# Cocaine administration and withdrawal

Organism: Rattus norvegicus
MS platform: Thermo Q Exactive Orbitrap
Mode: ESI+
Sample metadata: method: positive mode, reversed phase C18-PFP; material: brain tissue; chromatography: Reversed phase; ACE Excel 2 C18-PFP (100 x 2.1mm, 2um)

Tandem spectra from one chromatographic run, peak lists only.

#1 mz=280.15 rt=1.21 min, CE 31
m/z 221.25|39 262.12|999

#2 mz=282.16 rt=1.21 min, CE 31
m/z 150.14|999 151.19|15 263.13|109 264.13|23

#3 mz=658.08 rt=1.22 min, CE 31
m/z 289.02|87 327.24|110 328.29|330 333.00|356 342.45|130 391.36|626 404.72|288 488.20|224 494.95|457 504.38|217 505.68|285 527.43|177 541.35|320 545.13|94 554.72|999 556.93|803 580.15|263 584.35|332 588.81|144 604.39|87 608.51|525 639.24|416 640.09|955

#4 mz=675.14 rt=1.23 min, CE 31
m/z 236.24|75 244.15|225 349.17|108 428.85|79 432.05|433 444.97|295 476.44|231 486.48|187 507.72|172 512.16|81 525.90|81 534.21|88 545.57|139 562.23|298 615.47|82 644.92|468 656.22|999 658.70|244

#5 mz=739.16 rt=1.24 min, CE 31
m/z 250.37|247 334.25|135 340.92|160 387.12|133 452.80|157 508.44|368 560.19|113 574.25|193 576.96|999 577.61|101 648.74|493 654.45|622 684.34|338 689.08|702 701.83|557 703.21|455 720.01|465 720.65|222

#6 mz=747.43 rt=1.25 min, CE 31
m/z 422.09|227 422.98|380 577.79|633 636.95|609 648.03|269 728.46|795 729.20|999 733.34|227

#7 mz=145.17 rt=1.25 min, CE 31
m/z 84.35|105 85.10|999 86.08|62 99.10|34 103.10|49 127.06|488

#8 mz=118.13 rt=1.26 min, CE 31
m/z 72.09|999

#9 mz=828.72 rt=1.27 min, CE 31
m/z 271.13|14 324.96|315 433.54|95 469.93|42 485.13|132 486.17|420 486.87|670 502.98|128 612.47|29 630.48|85 645.72|39 648.52|999 649.24|103 665.61|24 666.25|78 718.89|115 751.99|103 756.56|39 774.23|15 799.20|188 810.77|771

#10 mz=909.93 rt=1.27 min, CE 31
m/z 293.56|423 301.27|153 325.09|218 359.59|657 360.30|250 381.59|300 385.00|282 645.34|999 657.84|168 661.73|106 746.69|552 759.20|683 824.82|237

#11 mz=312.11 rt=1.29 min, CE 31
m/z 276.22|58 294.11|999

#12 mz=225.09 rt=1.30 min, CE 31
m/z 207.04|15 208.04|999
